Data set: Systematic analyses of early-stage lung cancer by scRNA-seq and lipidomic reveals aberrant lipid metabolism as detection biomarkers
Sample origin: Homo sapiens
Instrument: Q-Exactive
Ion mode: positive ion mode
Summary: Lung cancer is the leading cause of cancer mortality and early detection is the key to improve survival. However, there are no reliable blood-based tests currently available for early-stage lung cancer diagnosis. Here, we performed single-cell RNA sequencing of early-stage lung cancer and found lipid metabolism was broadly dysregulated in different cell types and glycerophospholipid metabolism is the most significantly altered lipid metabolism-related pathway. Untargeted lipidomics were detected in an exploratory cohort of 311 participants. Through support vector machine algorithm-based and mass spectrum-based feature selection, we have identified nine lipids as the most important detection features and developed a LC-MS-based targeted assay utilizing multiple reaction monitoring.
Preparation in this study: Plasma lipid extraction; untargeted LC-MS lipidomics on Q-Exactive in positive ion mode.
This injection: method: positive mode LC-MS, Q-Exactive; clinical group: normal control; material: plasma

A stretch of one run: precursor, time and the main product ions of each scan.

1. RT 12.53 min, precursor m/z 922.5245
86.097	193
125.000	124
184.074	1000
922.528	137

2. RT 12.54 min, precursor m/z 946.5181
86.097	245
91.930	42
125.000	122
146.982	68
184.074	1000
185.078	52
653.511	38
946.518	94

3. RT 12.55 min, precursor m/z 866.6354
60.082	31
86.097	165
125.000	89
184.074	1000
185.078	32
808.587	130
809.591	46

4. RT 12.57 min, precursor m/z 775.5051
60.082	36
86.097	168
125.000	103
184.074	1000
185.077	64

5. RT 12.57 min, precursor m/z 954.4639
86.097	195
125.000	117
184.074	1000
185.078	60

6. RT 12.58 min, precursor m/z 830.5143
60.082	32
86.097	204
125.000	101
146.982	41
184.074	1000

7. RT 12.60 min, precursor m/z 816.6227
60.082	31
86.097	148
125.000	77
184.074	1000
185.077	31
758.571	133
759.575	50

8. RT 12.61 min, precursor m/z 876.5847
86.097	187
125.000	102
184.074	1000
876.590	90

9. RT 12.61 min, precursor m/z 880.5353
86.097	194
125.000	106
184.074	1000
185.077	73
880.541	44

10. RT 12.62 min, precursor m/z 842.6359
60.082	34
86.097	155
125.000	91
184.074	1000
185.078	31
784.587	139
785.591	54

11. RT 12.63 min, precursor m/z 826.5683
60.082	33
86.097	172
125.000	111
184.074	1000
185.077	49
826.573	75

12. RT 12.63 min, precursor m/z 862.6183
60.082	37
86.097	182
125.000	109
184.074	1000
185.077	80
862.617	58

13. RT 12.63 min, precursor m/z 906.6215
86.097	228
91.933	34
125.000	139
184.074	1000
185.077	74
629.553	55

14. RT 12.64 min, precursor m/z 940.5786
86.097	212
91.932	50
125.001	122
184.074	1000
185.078	59
882.539	99

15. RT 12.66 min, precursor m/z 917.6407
86.097	200
125.000	117
184.074	1000
185.077	51

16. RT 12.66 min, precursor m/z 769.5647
60.082	44
86.097	227
125.000	113
146.982	33
184.074	1000
185.077	116
186.078	38

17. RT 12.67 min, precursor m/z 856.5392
60.082	35
86.097	182
125.000	103
184.074	1000
185.078	59
856.537	51

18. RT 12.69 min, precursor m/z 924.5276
86.097	207
91.932	40
125.000	119
184.074	1000
185.078	42
924.523	103

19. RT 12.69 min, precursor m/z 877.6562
86.097	183
125.000	111
184.074	1000
185.077	35

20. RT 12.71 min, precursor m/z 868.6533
86.097	154
125.000	88
184.074	1000
185.077	51
810.602	118
811.606	44

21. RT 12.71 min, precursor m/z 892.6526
86.097	175
125.000	98
184.074	1000
185.078	32
834.604	148
835.607	50

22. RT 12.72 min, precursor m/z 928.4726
86.097	205
125.000	119
184.074	1000
185.078	52
928.473	97

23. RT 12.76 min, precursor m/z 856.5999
60.082	35
86.097	273
125.000	113
146.982	110
184.074	1000
185.077	57
673.519	49
797.509	36

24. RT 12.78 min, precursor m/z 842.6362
86.097	160
125.000	83
184.074	1000
185.078	37
784.587	132
785.589	44

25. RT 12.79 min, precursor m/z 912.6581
86.097	167
125.000	89
184.074	1000
185.078	37
854.607	189
855.610	74

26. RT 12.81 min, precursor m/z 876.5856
71.074	36
86.097	299
125.000	85
146.982	206
184.074	1000
657.543	188
658.548	63
817.512	72
876.588	235

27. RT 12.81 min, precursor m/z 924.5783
67.055	40
71.074	35
86.097	401
91.055	37
95.086	34
125.000	131
146.982	342
184.074	1000
185.077	51
651.531	33
673.518	321
674.519	93
797.517	78
856.585	532
857.588	222

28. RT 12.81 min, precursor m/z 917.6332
86.097	171
125.000	108
184.074	1000
185.077	51
858.535	36
859.541	39

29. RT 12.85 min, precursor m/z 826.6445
60.082	31
86.097	168
125.000	89
184.074	1000
185.077	34
768.592	130
769.593	42

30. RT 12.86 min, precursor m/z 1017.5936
86.097	166
91.931	197
125.000	36
146.983	34
184.074	620
341.306	32
409.176	288
621.236	188
677.299	1000
678.302	249
1017.597	561

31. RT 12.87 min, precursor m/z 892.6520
86.097	167
125.000	93
184.074	1000
185.078	32
834.602	178
835.608	67

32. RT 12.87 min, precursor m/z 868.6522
86.097	159
125.000	80
184.074	1000
810.603	150
811.606	56

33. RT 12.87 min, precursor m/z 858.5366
60.082	42
86.097	207
125.000	103
146.983	35
184.074	1000
185.078	87
858.546	65

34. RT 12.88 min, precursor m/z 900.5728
71.074	33
86.097	389
91.055	34
91.931	86
95.086	32
125.000	121
146.982	439
184.074	1000
185.078	96
649.519	264
650.521	98
773.504	34
832.584	480
833.591	166

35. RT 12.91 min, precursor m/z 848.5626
86.097	227
125.000	113
184.074	1000
185.077	75

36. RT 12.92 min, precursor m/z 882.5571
86.097	196
125.000	113
184.074	1000
185.077	58

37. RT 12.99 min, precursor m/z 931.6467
86.097	184
125.000	104
184.074	1000
931.646	59

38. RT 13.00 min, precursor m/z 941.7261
86.097	187
91.933	43
125.000	100
184.074	1000
185.077	41
810.602	161
811.599	65

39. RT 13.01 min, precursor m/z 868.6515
86.097	155
125.000	77
184.074	1000
185.077	35
810.602	148
811.607	47

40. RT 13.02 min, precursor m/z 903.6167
86.097	211
104.108	44
125.000	114
184.074	1000
185.078	31
885.604	124
886.606	43

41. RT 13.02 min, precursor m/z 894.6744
86.097	199
91.930	55
125.000	116
184.074	1000
185.077	40
836.616	103
837.622	55

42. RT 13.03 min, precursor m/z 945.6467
86.097	174
125.000	113
184.074	1000

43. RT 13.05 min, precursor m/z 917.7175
86.097	171
125.000	95
184.074	1000
185.078	35
786.602	161
787.607	47

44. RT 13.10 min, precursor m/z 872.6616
86.097	175
125.000	101
184.074	1000
185.078	61
786.603	46
813.612	42

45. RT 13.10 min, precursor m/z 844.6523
60.082	32
86.097	132
125.000	72
184.074	1000
786.603	146
787.607	49

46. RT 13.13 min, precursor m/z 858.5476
86.097	225
125.000	97
146.982	73
184.074	1000
185.078	43
675.535	33

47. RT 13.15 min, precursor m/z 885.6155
86.097	209
91.930	35
125.000	107
184.074	1000
185.077	76
885.607	49

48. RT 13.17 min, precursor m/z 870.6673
86.097	157
125.000	76
184.074	1000
185.077	37
812.618	151
813.622	49

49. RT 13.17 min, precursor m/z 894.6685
86.097	168
125.000	93
184.074	1000
185.078	31
836.619	172
837.621	64

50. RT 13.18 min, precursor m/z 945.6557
86.097	161
125.000	110
184.074	1000
185.078	37
945.663	63

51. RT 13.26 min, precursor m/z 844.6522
86.097	160
125.000	91
184.074	1000
185.077	30
786.603	152
787.606	54

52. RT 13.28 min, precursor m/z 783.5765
60.082	33
86.097	193
125.000	111
146.982	44
184.074	1000
185.078	38
765.569	49
783.572	41

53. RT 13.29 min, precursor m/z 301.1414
89.060	30
102.092	28
106.066	107
125.964	18
301.143	1000

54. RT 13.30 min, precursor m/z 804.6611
86.097	182
125.000	79
146.982	43
184.074	1000
185.077	44
746.608	126
747.612	43

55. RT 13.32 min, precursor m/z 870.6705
86.097	143
125.000	85
184.074	1000
185.078	42
812.618	181
813.621	65

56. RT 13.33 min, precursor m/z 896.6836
86.097	161
125.000	88
184.074	1000
185.077	42
838.634	144
839.636	62

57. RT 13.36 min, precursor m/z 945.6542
86.097	189
125.000	111
146.982	40
184.074	1000
185.077	34
262.253	42
945.664	58

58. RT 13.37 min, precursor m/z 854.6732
86.097	163
125.000	81
184.074	1000
185.077	34
796.623	130
797.627	55

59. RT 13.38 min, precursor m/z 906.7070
86.097	178
125.000	95
184.074	1000
185.077	35
848.652	101
849.655	41

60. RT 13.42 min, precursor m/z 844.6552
86.097	164
125.000	86
184.074	1000
185.078	36
786.602	127
787.607	49

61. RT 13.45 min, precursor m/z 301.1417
89.060	16
91.931	143
106.066	120
267.793	19
301.142	1000

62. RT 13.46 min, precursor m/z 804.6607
59.061	32
86.097	175
125.000	64
146.982	33
184.074	1000
185.078	40
198.089	32
746.609	117
747.615	44

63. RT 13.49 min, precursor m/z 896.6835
86.097	151
125.000	91
184.074	1000
185.078	37
838.633	156
839.636	66
